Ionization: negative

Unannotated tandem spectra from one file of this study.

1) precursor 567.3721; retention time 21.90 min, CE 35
373.311 (3%)
391.324 (100%)
392.327 (20%)
433.338 (6%)
449.334 (7%)
505.365 (80%)
506.369 (20%)
507.345 (4%)
509.323 (2%)
523.377 (11%)
524.381 (3%)
549.359 (61%)
550.362 (13%)

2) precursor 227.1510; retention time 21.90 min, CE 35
98.011 (3%)
145.091 (2%)
159.108 (6%)
183.157 (100%)
184.160 (3%)
209.139 (14%)

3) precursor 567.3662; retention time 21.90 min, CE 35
373.305 (5%)
391.318 (100%)
392.244 (6%)
392.321 (21%)
433.332 (5%)
449.328 (8%)
505.359 (90%)
506.363 (21%)
507.339 (5%)
509.318 (6%)
523.229 (5%)
523.372 (12%)
549.353 (66%)
550.357 (14%)

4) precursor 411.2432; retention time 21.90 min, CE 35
113.037 (3%)
131.049 (5%)
163.042 (2%)
175.043 (5%)
193.055 (100%)
194.059 (5%)
329.134 (3%)
331.116 (2%)
331.152 (2%)
332.220 (11%)
367.285 (3%)
376.065 (4%)
393.268 (4%)

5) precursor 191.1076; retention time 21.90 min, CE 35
79.956 (5%)
102.948 (21%)
109.028 (7%)
111.008 (38%)
135.044 (24%)
146.940 (100%)
147.080 (7%)
147.875 (7%)
148.075 (9%)
162.891 (6%)
173.007 (8%)
175.074 (13%)
176.082 (31%)
191.105 (6%)

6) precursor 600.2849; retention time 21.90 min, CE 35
241.011 (19%)
245.115 (23%)
283.264 (38%)
284.267 (16%)
289.105 (16%)
315.048 (22%)
352.085 (6%)
419.256 (27%)
420.260 (13%)
465.248 (11%)
480.278 (51%)
481.281 (15%)
533.236 (79%)
557.210 (100%)

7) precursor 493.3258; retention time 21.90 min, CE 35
317.203 (8%)
317.240 (16%)
359.292 (6%)
375.289 (26%)
376.292 (5%)
387.290 (6%)
395.224 (6%)
433.262 (5%)
433.296 (15%)
433.301 (6%)
458.169 (6%)
475.311 (100%)
475.315 (45%)
476.317 (34%)

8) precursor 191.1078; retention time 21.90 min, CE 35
73.028 (5%)
79.956 (4%)
102.947 (15%)
109.027 (4%)
111.007 (25%)
135.042 (13%)
146.935 (100%)
147.042 (4%)
147.873 (8%)
148.073 (8%)
162.890 (4%)
173.005 (6%)
175.072 (13%)
176.080 (29%)

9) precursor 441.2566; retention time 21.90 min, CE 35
157.031 (13%)
175.043 (30%)
193.056 (82%)
265.208 (100%)
266.212 (15%)
304.945 (25%)
311.113 (37%)
372.939 (12%)
379.250 (52%)
381.229 (21%)
396.224 (12%)
397.228 (14%)
423.244 (47%)
423.317 (47%)

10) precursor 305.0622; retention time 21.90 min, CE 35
174.972 (4%)
210.073 (12%)
225.097 (100%)
226.101 (9%)
290.037 (3%)

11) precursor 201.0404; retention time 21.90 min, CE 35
79.963 (49%)
80.971 (21%)
121.076 (100%)
122.079 (2%)
173.123 (2%)
184.104 (4%)
185.112 (4%)

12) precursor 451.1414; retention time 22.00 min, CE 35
383.128 (100%)
384.093 (17%)

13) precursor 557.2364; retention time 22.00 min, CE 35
187.007 (3%)
235.170 (3%)
245.115 (18%)
267.124 (4%)
289.105 (100%)
290.109 (10%)
381.028 (13%)
381.100 (3%)
381.168 (4%)
381.229 (4%)
381.263 (4%)
381.300 (2%)
477.103 (6%)
511.224 (4%)

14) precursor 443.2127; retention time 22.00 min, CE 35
244.147 (20%)
267.055 (67%)
361.232 (23%)
363.139 (13%)
375.213 (38%)
383.186 (87%)
383.241 (13%)
384.190 (21%)
385.202 (58%)
399.217 (20%)
413.199 (100%)
414.202 (17%)
414.231 (27%)
425.327 (22%)

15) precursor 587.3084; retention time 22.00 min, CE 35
187.097 (10%)
261.134 (7%)
351.057 (7%)
352.085 (11%)
412.179 (21%)
417.213 (100%)
418.216 (14%)
431.228 (55%)
432.232 (9%)
451.142 (9%)
518.849 (14%)
518.988 (14%)
544.175 (18%)
569.295 (11%)

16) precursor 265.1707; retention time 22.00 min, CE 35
96.966 (100%)
185.076 (2%)
221.137 (3%)
221.173 (2%)
265.171 (6%)

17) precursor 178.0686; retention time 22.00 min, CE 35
133.994 (100%)
133.998 (26%)

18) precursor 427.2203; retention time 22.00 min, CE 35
236.197 (3%)
290.170 (4%)
297.182 (5%)
345.204 (8%)
347.219 (100%)
348.223 (21%)
348.251 (6%)
358.895 (3%)
359.241 (5%)
359.906 (17%)
383.191 (5%)
396.222 (2%)
409.266 (2%)
409.298 (5%)

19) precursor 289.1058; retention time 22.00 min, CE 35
245.116 (100%)
246.119 (11%)

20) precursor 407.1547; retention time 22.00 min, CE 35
228.031 (10%)
281.165 (2%)
283.160 (2%)
295.146 (5%)
309.178 (3%)
327.117 (2%)
328.185 (10%)
345.202 (3%)
379.156 (4%)
389.142 (6%)
389.196 (5%)
389.305 (2%)
391.121 (4%)
407.154 (100%)

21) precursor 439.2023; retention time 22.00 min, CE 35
243.143 (100%)
244.147 (10%)
281.130 (6%)
307.111 (35%)
308.115 (3%)
325.124 (30%)
326.127 (3%)

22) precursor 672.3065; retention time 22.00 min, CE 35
245.048 (4%)
383.152 (15%)
384.156 (3%)
445.127 (4%)
451.215 (61%)
452.218 (12%)
453.231 (31%)
454.234 (5%)
496.273 (100%)
497.276 (20%)
509.089 (7%)

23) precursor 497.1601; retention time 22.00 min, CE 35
192.980 (100%)
245.165 (13%)
259.181 (14%)
291.171 (21%)
299.176 (22%)
329.186 (7%)
343.166 (12%)
343.202 (10%)
353.186 (14%)
371.197 (33%)
389.207 (9%)
415.187 (9%)
417.203 (38%)
480.297 (13%)

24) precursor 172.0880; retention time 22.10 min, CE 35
156.082 (100%)
156.983 (83%)

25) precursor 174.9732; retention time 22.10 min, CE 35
130.876 (100%)
147.053 (12%)

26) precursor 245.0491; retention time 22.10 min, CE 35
80.946 (30%)
165.056 (100%)
166.021 (2%)
166.186 (2%)

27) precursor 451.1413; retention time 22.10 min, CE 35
383.109 (100%)
384.096 (17%)

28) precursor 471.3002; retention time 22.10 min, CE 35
175.037 (7%)
277.240 (11%)
295.155 (6%)
295.215 (6%)
295.252 (100%)
296.255 (15%)
351.193 (50%)
352.196 (11%)
409.294 (34%)
410.297 (6%)
411.273 (7%)
453.288 (68%)
453.322 (5%)
454.291 (14%)

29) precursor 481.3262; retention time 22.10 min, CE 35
157.029 (13%)
175.041 (21%)
193.054 (63%)
270.139 (32%)
305.203 (41%)
305.241 (48%)
363.289 (21%)
383.189 (100%)
384.193 (22%)
402.101 (9%)
463.277 (20%)
463.313 (66%)
464.316 (11%)
467.136 (9%)

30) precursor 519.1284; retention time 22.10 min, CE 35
383.153 (23%)
384.156 (5%)
390.992 (3%)
405.135 (8%)
425.141 (21%)
426.144 (3%)
439.171 (7%)
451.140 (100%)
452.143 (16%)
475.064 (7%)

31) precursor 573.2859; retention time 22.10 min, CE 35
383.184 (28%)
397.238 (100%)
398.241 (20%)
403.230 (9%)
417.247 (14%)
418.250 (2%)
475.309 (27%)
476.312 (6%)
493.321 (71%)
494.165 (16%)
494.325 (16%)
505.121 (10%)
505.286 (10%)
528.120 (3%)

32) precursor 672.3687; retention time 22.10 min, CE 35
383.190 (18%)
384.193 (6%)
445.170 (5%)
451.258 (77%)
452.261 (15%)
453.274 (40%)
454.277 (9%)
469.271 (3%)
496.320 (100%)
497.323 (22%)
509.137 (9%)
604.072 (4%)

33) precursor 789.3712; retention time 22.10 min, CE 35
383.112 (100%)
384.106 (15%)

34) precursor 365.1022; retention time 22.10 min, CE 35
149.075 (5%)
165.072 (4%)
216.136 (4%)
217.144 (17%)
218.152 (4%)
229.040 (100%)
230.043 (7%)
257.141 (12%)
283.122 (12%)
285.104 (2%)
285.140 (3%)
301.134 (2%)
321.108 (11%)

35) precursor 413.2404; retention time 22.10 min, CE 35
153.001 (2%)
187.025 (6%)
327.159 (11%)
334.235 (7%)
346.203 (9%)
356.897 (3%)
368.197 (3%)
368.899 (5%)
369.010 (32%)
369.210 (100%)
370.014 (3%)
370.214 (15%)
395.281 (27%)
396.286 (4%)

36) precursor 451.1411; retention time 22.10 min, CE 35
383.153 (100%)
384.156 (16%)

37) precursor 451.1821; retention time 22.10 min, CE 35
383.188 (100%)
384.191 (13%)

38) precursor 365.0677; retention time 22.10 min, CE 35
149.060 (6%)
165.055 (4%)
216.115 (4%)
217.123 (17%)
218.130 (4%)
229.017 (100%)
230.020 (7%)
257.116 (12%)
262.121 (2%)
283.095 (13%)
285.112 (3%)
297.153 (3%)
301.105 (2%)
321.077 (10%)

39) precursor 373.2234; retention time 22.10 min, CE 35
113.036 (99%)
124.020 (9%)
175.042 (86%)
193.055 (16%)
197.174 (100%)
198.178 (11%)
223.029 (5%)
293.132 (5%)
293.168 (8%)
304.944 (28%)
305.998 (6%)
329.208 (8%)
330.170 (83%)
355.283 (5%)

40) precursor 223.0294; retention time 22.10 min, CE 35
79.966 (13%)
96.970 (3%)
143.065 (100%)
144.068 (7%)
159.061 (7%)

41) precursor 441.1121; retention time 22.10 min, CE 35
373.186 (5%)
383.153 (100%)
384.156 (17%)

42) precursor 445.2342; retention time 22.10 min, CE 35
245.074 (16%)
259.208 (24%)
269.076 (17%)
269.240 (23%)
303.202 (17%)
327.229 (19%)
345.241 (17%)
363.254 (28%)
365.270 (12%)
374.119 (18%)
385.207 (19%)
401.060 (36%)
401.248 (100%)
402.251 (19%)

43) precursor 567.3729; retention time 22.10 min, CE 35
391.324 (100%)
392.250 (30%)
392.328 (21%)
409.337 (2%)
431.323 (4%)
491.349 (3%)
499.193 (2%)
505.365 (11%)
506.370 (2%)
507.346 (7%)
523.378 (7%)
549.359 (6%)

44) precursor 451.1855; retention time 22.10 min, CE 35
383.191 (100%)
384.195 (17%)

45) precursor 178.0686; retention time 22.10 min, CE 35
134.107 (100%)
135.047 (4%)

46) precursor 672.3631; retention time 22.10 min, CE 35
245.067 (4%)
383.184 (32%)
384.188 (10%)
445.163 (8%)
451.253 (91%)
452.256 (18%)
453.268 (43%)
454.272 (9%)
469.265 (3%)
496.314 (100%)
497.318 (23%)
509.132 (11%)
605.060 (4%)

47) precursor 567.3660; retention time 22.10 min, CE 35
175.037 (3%)
365.098 (2%)
383.184 (5%)
391.318 (100%)
392.244 (67%)
392.321 (22%)
431.317 (4%)
441.149 (8%)
499.188 (4%)
505.359 (10%)
507.339 (6%)
523.371 (6%)
525.308 (7%)
549.352 (5%)

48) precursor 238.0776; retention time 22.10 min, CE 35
79.956 (3%)
96.960 (100%)
98.954 (3%)
145.928 (4%)
147.932 (4%)
159.042 (3%)
170.880 (5%)
193.893 (11%)
193.905 (7%)
209.008 (2%)

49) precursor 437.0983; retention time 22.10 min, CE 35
297.107 (23%)
298.110 (3%)
308.148 (4%)
327.120 (100%)
328.124 (17%)
357.134 (10%)
357.170 (4%)
368.925 (4%)
419.285 (4%)

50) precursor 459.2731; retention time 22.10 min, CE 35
391.285 (100%)
392.288 (19%)
413.267 (8%)

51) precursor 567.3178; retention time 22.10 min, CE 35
175.024 (3%)
245.048 (2%)
390.231 (3%)
391.285 (100%)
392.211 (38%)
392.288 (19%)
431.280 (4%)
441.112 (4%)
491.301 (2%)
505.316 (12%)
507.295 (7%)
523.327 (8%)
525.263 (3%)
549.306 (7%)

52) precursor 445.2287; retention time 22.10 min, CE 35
259.203 (33%)
269.071 (50%)
269.234 (37%)
309.212 (40%)
327.224 (59%)
345.236 (55%)
363.248 (87%)
385.182 (69%)
385.201 (66%)
387.220 (27%)
401.055 (88%)
401.242 (100%)
402.056 (28%)
415.214 (28%)

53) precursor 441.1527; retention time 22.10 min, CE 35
373.221 (6%)
383.188 (100%)
384.192 (18%)

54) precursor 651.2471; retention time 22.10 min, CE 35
245.067 (100%)
246.071 (8%)
365.027 (2%)
383.184 (77%)
384.188 (13%)
591.403 (2%)
592.406 (2%)
605.314 (6%)

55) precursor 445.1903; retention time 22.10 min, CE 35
259.181 (35%)
269.212 (35%)
309.185 (20%)
327.196 (30%)
337.059 (20%)
345.207 (30%)
363.217 (43%)
384.156 (38%)
385.149 (39%)
385.169 (33%)
401.020 (64%)
401.208 (100%)
402.211 (21%)
427.234 (21%)

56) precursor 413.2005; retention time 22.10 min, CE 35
264.091 (35%)
316.191 (8%)
327.127 (8%)
332.186 (9%)
334.202 (32%)
346.169 (27%)
368.975 (79%)
369.174 (100%)
369.264 (8%)
370.177 (18%)
378.009 (11%)
395.243 (78%)
396.148 (17%)
396.246 (16%)

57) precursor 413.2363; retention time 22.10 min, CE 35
187.021 (7%)
264.113 (19%)
327.155 (10%)
334.139 (6%)
334.230 (15%)
346.199 (16%)
369.006 (53%)
369.206 (100%)
370.007 (6%)
370.209 (21%)
395.186 (6%)
395.277 (38%)
396.183 (11%)
396.281 (7%)

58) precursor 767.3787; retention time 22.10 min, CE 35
365.096 (2%)
383.183 (100%)
384.187 (15%)

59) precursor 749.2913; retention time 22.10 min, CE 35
229.033 (3%)
343.112 (12%)
365.096 (100%)
366.099 (11%)
383.183 (26%)
384.187 (3%)

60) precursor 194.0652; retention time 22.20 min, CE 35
150.059 (100%)
151.040 (2%)

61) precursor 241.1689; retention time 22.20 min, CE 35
133.091 (7%)
184.020 (7%)
197.139 (2%)
197.174 (100%)
198.178 (13%)
225.172 (2%)

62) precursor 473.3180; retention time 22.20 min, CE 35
175.039 (8%)
297.070 (9%)
297.270 (100%)
298.273 (18%)
351.195 (7%)
405.286 (6%)
411.311 (43%)
412.315 (9%)
413.236 (12%)
429.325 (6%)
455.305 (47%)
456.308 (8%)
458.069 (7%)
473.323 (14%)

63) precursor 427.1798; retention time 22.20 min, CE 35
229.017 (63%)
312.970 (28%)
317.070 (42%)
335.081 (16%)
345.065 (23%)
346.202 (12%)
347.081 (100%)
348.084 (17%)
359.206 (13%)
363.076 (26%)
381.032 (48%)
383.153 (17%)
398.200 (14%)
399.043 (39%)

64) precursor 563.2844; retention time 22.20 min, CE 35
352.085 (5%)
353.089 (7%)
387.070 (3%)
387.184 (4%)
388.215 (6%)
465.137 (3%)
465.249 (3%)
482.293 (3%)
483.259 (5%)
483.297 (2%)
495.260 (6%)
495.295 (100%)
496.299 (22%)
563.289 (4%)

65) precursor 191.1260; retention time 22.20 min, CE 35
73.036 (12%)
79.964 (3%)
85.037 (8%)
102.958 (23%)
111.019 (8%)
135.057 (4%)
146.075 (4%)
146.952 (100%)
147.059 (4%)
147.095 (5%)
148.091 (11%)
175.093 (31%)
176.101 (66%)
191.126 (22%)

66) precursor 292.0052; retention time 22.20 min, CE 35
96.969 (5%)
105.988 (3%)
173.007 (14%)
213.075 (2%)
218.999 (6%)
233.016 (100%)
234.020 (7%)
243.997 (36%)
245.000 (2%)
245.101 (4%)
247.917 (5%)
264.991 (4%)
278.037 (3%)

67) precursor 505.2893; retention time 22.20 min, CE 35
170.897 (5%)
175.038 (23%)
299.227 (100%)
300.230 (18%)
311.228 (32%)
312.231 (7%)
329.240 (71%)
330.243 (12%)
343.221 (5%)
385.202 (9%)
443.281 (15%)
461.294 (6%)
487.275 (48%)
488.279 (9%)

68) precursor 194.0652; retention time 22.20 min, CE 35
149.976 (100%)

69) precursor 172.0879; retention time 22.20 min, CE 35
156.018 (100%)
156.997 (74%)

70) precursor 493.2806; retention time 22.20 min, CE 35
175.024 (6%)
317.211 (33%)
318.215 (6%)
347.059 (5%)
352.085 (6%)
375.253 (5%)
395.189 (22%)
413.200 (14%)
425.163 (32%)
426.166 (7%)
433.258 (18%)
475.269 (100%)
475.305 (11%)
476.273 (20%)

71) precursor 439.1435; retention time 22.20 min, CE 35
290.143 (92%)
301.180 (20%)
311.165 (21%)
329.175 (100%)
330.179 (17%)
358.202 (13%)
359.078 (8%)
359.114 (16%)
371.207 (8%)
381.228 (9%)
395.179 (11%)
396.184 (9%)
421.259 (19%)
424.119 (18%)

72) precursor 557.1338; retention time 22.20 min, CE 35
254.981 (4%)
381.028 (2%)
381.101 (100%)
382.104 (14%)
477.176 (66%)
478.179 (13%)
489.828 (4%)
512.184 (5%)

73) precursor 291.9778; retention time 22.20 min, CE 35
96.960 (3%)
105.979 (3%)
172.991 (14%)
218.979 (6%)
232.994 (100%)
233.154 (3%)
233.998 (7%)
243.974 (36%)
244.977 (3%)
247.170 (4%)
247.894 (2%)
263.163 (4%)
264.967 (5%)
275.165 (2%)

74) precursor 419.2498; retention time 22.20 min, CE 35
219.089 (16%)
243.219 (17%)
271.126 (58%)
287.158 (39%)
290.170 (100%)
339.080 (27%)
339.117 (18%)
359.222 (42%)
371.224 (44%)
374.279 (52%)
389.236 (41%)
401.236 (38%)
401.268 (17%)
419.246 (22%)

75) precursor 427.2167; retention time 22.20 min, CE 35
229.036 (71%)
297.178 (28%)
312.996 (26%)
317.097 (44%)
335.109 (20%)
345.095 (25%)
347.111 (100%)
347.216 (14%)
348.114 (20%)
359.238 (31%)
363.107 (27%)
381.065 (55%)
383.185 (27%)
399.077 (50%)

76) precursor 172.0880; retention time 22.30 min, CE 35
155.951 (100%)
157.001 (72%)

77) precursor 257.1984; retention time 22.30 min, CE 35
130.098 (3%)
167.158 (2%)
195.192 (100%)
196.195 (13%)
221.861 (4%)
224.081 (2%)
242.079 (3%)

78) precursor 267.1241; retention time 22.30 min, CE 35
223.159 (100%)
223.986 (3%)
224.068 (3%)

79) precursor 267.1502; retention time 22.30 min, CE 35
223.128 (100%)
224.012 (3%)
224.069 (4%)
249.045 (2%)

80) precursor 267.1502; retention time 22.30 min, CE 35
223.176 (100%)
224.023 (3%)
224.064 (3%)

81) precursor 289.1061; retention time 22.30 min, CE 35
245.096 (100%)
246.034 (3%)
246.097 (3%)

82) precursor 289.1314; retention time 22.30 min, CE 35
245.137 (100%)
246.141 (11%)

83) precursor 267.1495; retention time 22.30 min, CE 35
223.155 (100%)
224.159 (11%)

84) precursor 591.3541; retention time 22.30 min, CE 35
397.311 (5%)
416.211 (5%)
416.247 (6%)
471.112 (5%)
501.216 (7%)
511.290 (6%)
511.341 (5%)
522.777 (5%)
523.207 (9%)
531.331 (9%)
545.172 (11%)
555.331 (8%)
573.342 (100%)
574.345 (22%)

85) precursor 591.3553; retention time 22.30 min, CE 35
187.007 (9%)
257.165 (6%)
415.043 (8%)
415.120 (17%)
416.211 (6%)
466.235 (11%)
511.291 (8%)
522.779 (8%)
523.208 (6%)
531.333 (7%)
545.171 (8%)
555.333 (8%)
573.343 (100%)
574.346 (23%)

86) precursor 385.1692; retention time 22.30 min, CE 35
170.934 (12%)
259.181 (65%)
273.020 (15%)
303.085 (15%)
305.175 (14%)
306.134 (13%)
316.829 (14%)
316.887 (98%)
316.965 (100%)
341.186 (17%)
355.158 (89%)
356.161 (16%)
359.018 (29%)
367.210 (20%)

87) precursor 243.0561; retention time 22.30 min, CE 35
79.964 (29%)
80.972 (6%)
148.067 (8%)
163.091 (100%)
164.095 (8%)
174.972 (4%)
199.189 (2%)
228.031 (5%)

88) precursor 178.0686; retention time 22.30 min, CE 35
134.002 (100%)

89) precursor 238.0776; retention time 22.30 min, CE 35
79.956 (4%)
80.964 (3%)
96.962 (100%)
98.954 (4%)
145.928 (4%)
147.932 (4%)
158.058 (3%)
159.042 (5%)
159.078 (4%)
170.880 (5%)
193.893 (11%)
193.905 (7%)
195.109 (2%)
209.008 (2%)

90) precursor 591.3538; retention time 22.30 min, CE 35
187.007 (19%)
269.009 (4%)
385.020 (18%)
397.310 (6%)
415.118 (12%)
416.210 (4%)
416.246 (6%)
511.290 (6%)
511.340 (4%)
523.207 (9%)
531.332 (8%)
555.331 (7%)
573.342 (100%)
574.346 (22%)

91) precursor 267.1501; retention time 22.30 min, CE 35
223.102 (100%)
223.108 (48%)
224.054 (7%)
224.060 (6%)
